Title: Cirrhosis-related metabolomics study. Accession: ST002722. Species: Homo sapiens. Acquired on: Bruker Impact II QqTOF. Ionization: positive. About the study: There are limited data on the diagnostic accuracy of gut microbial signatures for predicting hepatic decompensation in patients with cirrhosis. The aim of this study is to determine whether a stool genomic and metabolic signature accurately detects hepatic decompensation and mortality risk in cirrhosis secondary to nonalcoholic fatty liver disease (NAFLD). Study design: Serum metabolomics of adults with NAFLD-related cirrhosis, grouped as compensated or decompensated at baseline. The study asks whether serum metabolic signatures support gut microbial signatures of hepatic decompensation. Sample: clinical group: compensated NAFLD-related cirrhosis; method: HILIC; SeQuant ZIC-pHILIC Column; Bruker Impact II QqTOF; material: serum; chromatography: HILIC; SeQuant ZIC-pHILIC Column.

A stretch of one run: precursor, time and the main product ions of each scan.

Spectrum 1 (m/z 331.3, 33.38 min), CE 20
Dominant: 91.1
Major: 149.0

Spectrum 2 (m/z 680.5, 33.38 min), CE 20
Dominant: 663.5
Major: 664.5
Minor: 607.4 665.5

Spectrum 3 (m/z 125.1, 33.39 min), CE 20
Dominant: 84.0
Major: 125.1

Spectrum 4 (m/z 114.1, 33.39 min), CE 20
Dominant: 70.1 114.1

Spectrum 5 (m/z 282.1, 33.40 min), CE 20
Dominant: 73.0 282.1

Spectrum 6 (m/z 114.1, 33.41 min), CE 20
Dominant: 70.1 114.1

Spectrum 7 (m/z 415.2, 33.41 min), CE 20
Dominant: 119.1

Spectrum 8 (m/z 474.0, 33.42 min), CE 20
Dominant: 465.0 474.0

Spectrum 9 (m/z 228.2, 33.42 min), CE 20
Dominant: 95.1
Major: 67.1 83.1 109.1

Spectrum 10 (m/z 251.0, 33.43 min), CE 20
Dominant: 224.0
Major: 197.0 242.0 251.0

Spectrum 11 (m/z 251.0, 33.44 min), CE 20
Dominant: 224.0 242.0
Major: 197.0 251.0

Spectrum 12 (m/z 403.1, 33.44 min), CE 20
Dominant: 403.1

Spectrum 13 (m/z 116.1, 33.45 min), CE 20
Dominant: 72.1
Minor: 70.1 114.1

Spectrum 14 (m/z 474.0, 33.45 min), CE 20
Dominant: 474.0

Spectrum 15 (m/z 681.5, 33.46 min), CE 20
Dominant: 663.5
Major: 664.5
Minor: 607.4 665.5
Trace: 608.4

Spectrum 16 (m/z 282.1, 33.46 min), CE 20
Dominant: 73.0 282.1

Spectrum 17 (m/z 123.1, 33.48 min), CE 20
Dominant: 122.1

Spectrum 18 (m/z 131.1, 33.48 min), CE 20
Dominant: 86.1
Minor: 69.1

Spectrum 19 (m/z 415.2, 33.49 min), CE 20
Dominant: 119.1

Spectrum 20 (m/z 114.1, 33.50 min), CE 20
Dominant: 70.1 114.1

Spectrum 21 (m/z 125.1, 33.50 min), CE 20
Dominant: 125.1

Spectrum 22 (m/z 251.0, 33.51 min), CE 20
Dominant: 224.0 242.0
Major: 197.0 251.0

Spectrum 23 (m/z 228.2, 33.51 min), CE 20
Dominant: 95.1 109.1
Major: 83.1

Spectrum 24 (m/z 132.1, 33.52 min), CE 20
Dominant: 86.1
Minor: 89.1

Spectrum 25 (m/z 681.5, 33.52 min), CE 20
Dominant: 663.5
Major: 664.5
Minor: 607.4 665.5

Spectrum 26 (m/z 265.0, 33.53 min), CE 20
Dominant: 251.0
Major: 224.0 242.0 252.0
Minor: 99.0 197.0

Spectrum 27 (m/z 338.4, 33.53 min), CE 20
Dominant: 90.1 338.3
Major: 97.1

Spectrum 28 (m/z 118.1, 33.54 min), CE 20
Dominant: 72.1

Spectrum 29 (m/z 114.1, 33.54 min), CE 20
Dominant: 70.1 114.1

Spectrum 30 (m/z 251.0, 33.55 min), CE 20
Dominant: 224.0 242.0
Major: 197.0 251.0

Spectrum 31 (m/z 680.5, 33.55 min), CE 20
Dominant: 663.5
Major: 664.5
Minor: 607.4
Trace: 665.5

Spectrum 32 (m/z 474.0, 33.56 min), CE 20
Dominant: 465.0 474.0

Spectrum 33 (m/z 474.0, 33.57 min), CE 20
Dominant: 474.0
Major: 465.0

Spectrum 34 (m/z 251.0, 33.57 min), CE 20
Dominant: 197.0 224.0 242.0
Major: 251.0

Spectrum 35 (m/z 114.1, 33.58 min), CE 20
Dominant: 70.1 114.1

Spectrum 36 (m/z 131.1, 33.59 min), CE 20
Dominant: 86.1
Minor: 131.1

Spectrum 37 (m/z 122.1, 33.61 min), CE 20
Dominant: 122.1

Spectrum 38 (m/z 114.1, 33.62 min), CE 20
Dominant: 70.1 114.1

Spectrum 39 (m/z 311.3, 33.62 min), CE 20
Dominant: 91.1
Major: 311.2
Minor: 149.0

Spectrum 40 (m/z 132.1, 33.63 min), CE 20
Dominant: 86.1
Minor: 89.1

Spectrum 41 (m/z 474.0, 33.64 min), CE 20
Dominant: 465.0 474.0

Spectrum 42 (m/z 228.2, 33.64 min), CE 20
Dominant: 95.1
Major: 67.1 109.1

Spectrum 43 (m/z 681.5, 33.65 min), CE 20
Dominant: 663.5
Major: 664.5
Minor: 607.4 665.5
Trace: 608.4

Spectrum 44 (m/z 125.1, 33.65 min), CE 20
Dominant: 108.0 125.1

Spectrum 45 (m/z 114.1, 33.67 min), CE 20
Dominant: 70.1 114.1

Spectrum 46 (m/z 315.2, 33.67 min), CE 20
Dominant: 91.1
Major: 149.0 315.2

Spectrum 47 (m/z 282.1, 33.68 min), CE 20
Dominant: 73.0 282.1

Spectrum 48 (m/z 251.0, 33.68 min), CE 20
Dominant: 224.0 242.0
Major: 197.0 251.0

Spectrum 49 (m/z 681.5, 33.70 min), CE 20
Dominant: 663.5
Major: 664.5
Minor: 607.4 608.4 665.5

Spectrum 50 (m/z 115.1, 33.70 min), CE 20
Dominant: 72.1
Major: 70.1

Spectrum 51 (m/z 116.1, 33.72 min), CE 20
Dominant: 72.1
Major: 70.1
Minor: 114.1

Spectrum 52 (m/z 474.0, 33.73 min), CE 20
Dominant: 465.0 474.0

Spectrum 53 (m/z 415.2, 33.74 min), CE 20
Dominant: 119.1

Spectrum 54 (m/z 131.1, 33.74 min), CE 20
Dominant: 86.1
Minor: 131.1

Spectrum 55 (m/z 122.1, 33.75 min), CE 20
Dominant: 122.1

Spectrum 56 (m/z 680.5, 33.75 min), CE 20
Dominant: 663.5
Major: 607.4 664.5
Minor: 665.5

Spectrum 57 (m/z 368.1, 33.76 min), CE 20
Dominant: 118.1

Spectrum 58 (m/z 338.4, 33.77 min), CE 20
Dominant: 90.1 338.3

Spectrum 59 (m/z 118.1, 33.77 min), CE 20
Dominant: 72.1

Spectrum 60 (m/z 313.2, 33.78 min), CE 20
Dominant: 91.1
Major: 149.0 279.2 311.2

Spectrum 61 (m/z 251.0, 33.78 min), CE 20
Dominant: 224.0 242.0 251.0
Major: 197.0

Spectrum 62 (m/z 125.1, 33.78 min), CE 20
Dominant: 125.1

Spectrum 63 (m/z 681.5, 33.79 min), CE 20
Dominant: 663.5
Major: 664.5
Minor: 607.4 665.5

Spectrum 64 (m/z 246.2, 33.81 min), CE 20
Dominant: 246.2

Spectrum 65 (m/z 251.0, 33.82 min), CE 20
Dominant: 224.0
Major: 197.0 242.0 251.0

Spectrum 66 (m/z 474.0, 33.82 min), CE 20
Dominant: 474.0

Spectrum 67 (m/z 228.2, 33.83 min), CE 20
Dominant: 81.1 95.1 109.1
Major: 67.1

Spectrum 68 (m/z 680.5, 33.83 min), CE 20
Dominant: 663.5
Major: 664.5
Minor: 607.4
Trace: 608.4 665.5

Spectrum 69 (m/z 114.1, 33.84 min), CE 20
Dominant: 70.1
Major: 114.1

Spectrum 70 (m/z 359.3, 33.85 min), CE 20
Dominant: 163.1

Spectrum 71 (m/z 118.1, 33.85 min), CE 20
Dominant: 72.1
Minor: 70.1

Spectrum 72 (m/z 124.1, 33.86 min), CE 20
Dominant: 84.0 122.1

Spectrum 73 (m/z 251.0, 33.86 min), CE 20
Dominant: 224.0 242.0
Major: 197.0 251.0

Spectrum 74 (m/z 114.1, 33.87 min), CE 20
Dominant: 70.1 114.1

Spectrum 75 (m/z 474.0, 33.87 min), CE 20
Dominant: 474.0

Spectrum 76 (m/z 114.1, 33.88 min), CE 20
Dominant: 70.1 114.1

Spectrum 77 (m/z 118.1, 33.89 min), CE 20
Dominant: 72.1

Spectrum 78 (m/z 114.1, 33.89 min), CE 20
Dominant: 114.1
Major: 70.1

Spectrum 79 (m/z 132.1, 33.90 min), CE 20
Dominant: 86.1
Minor: 89.1

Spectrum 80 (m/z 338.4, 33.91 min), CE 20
Dominant: 90.1
Major: 338.3

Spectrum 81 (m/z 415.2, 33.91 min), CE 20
Dominant: 119.1

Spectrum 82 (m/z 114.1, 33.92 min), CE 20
Dominant: 114.1
Major: 70.1

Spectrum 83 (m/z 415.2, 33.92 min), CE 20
Dominant: 119.1

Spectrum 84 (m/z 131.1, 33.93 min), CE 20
Dominant: 86.1
Minor: 84.1 89.1

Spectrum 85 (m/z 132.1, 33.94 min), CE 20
Dominant: 86.1

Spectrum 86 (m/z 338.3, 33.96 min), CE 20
Dominant: 90.1 338.3

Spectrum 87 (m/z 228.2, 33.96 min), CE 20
Dominant: 95.1
Major: 81.1 109.1

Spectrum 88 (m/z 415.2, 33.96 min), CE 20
Dominant: 119.1

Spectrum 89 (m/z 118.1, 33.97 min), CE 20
Dominant: 72.1

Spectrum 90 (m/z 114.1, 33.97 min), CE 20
Dominant: 70.1 114.1

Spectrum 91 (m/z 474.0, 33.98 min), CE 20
Dominant: 465.0 474.0
